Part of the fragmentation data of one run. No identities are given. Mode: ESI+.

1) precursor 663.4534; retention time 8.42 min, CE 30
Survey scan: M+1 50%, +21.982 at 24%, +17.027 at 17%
strong (>30%): 439.2032 495.2659
medium (5-30%): 383.1405 551.3284

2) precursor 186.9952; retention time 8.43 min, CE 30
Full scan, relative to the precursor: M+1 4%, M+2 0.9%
strong (>30%): 104.9928

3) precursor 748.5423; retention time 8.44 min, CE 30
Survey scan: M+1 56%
strong (>30%): 86.0970

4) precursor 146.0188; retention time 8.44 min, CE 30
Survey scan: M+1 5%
strong (>30%): 72.0990 82.8880

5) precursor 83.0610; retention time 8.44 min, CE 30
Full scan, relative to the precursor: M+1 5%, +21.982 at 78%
strong (>30%): 83.0609
weak (<5%): 56.0502

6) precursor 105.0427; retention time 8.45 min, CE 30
strong (>30%): 55.0329 60.0814 61.0113 61.0847 73.9389 85.8877 87.0267
medium (5-30%): 52.0646 90.8845

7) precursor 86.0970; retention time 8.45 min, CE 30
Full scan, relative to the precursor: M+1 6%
strong (>30%): 86.0971
medium (5-30%): 69.0706
weak (<5%): 71.0736

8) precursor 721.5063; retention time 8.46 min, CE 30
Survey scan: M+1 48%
strong (>30%): 59.0611

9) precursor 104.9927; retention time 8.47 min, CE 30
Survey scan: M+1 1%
strong (>30%): 60.0816 61.0849 90.9165
medium (5-30%): 76.0576

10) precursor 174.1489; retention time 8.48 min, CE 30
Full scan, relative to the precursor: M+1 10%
strong (>30%): 174.1490
weak (<5%): 130.1228

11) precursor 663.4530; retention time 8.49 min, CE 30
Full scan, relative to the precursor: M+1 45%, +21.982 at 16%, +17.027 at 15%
strong (>30%): 439.2033 495.2660
medium (5-30%): 383.1406 551.3285

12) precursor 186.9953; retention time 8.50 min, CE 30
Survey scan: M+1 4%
strong (>30%): 104.9927

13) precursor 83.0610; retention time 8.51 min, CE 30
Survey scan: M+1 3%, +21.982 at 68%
strong (>30%): 83.0610
weak (<5%): 56.0502

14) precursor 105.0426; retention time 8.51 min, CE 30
strong (>30%): 60.0814 61.0848

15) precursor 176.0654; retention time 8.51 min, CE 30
strong (>30%): 176.1548
medium (5-30%): 176.0659

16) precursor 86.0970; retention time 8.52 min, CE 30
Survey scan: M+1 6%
strong (>30%): 86.0971
medium (5-30%): 69.0706 71.0736
weak (<5%): 56.0502 57.0580

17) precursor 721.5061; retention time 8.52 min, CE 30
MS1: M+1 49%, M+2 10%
strong (>30%): 59.0612

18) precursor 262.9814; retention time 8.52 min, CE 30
strong (>30%): 104.9928

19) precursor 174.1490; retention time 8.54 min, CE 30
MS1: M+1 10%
strong (>30%): 174.1490
weak (<5%): 130.1228

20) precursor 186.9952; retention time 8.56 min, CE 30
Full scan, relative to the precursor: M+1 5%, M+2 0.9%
strong (>30%): 104.9928

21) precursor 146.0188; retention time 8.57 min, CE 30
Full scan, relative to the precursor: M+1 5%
strong (>30%): 60.0815 98.0968 105.9351 110.0411 118.0653

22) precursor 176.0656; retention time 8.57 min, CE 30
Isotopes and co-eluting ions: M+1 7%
strong (>30%): 176.0659
weak (<5%): 87.0446 118.0866

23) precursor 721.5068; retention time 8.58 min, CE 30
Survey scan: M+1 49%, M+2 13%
strong (>30%): 59.0611

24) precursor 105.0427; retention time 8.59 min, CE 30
strong (>30%): 55.9944 60.0814 61.0848 66.9155 92.8994

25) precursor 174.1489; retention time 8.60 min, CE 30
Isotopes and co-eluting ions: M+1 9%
strong (>30%): 174.1490
weak (<5%): 130.1228

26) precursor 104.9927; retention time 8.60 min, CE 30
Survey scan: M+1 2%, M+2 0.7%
strong (>30%): 60.0815 61.0849
medium (5-30%): 60.9115 64.0260

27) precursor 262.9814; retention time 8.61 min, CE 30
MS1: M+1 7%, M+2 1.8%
strong (>30%): 104.9927

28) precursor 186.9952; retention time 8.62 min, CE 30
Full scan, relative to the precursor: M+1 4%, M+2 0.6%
strong (>30%): 104.9928

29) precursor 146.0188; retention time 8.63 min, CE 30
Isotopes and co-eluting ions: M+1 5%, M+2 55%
strong (>30%): 64.0610 65.0761 74.9251 83.9000

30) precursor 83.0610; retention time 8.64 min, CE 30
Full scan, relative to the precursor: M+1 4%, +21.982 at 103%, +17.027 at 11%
strong (>30%): 83.0609
weak (<5%): 56.0502

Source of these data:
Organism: Mus musculus
Mass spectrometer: Thermo Q Exactive HF-X Orbitrap
Material: Liver
Treatment: fed (control)
Genotype: wild type
Extract: acetonitrile/methanol/water 4/4/2
Method: HILIC positive mode
Sample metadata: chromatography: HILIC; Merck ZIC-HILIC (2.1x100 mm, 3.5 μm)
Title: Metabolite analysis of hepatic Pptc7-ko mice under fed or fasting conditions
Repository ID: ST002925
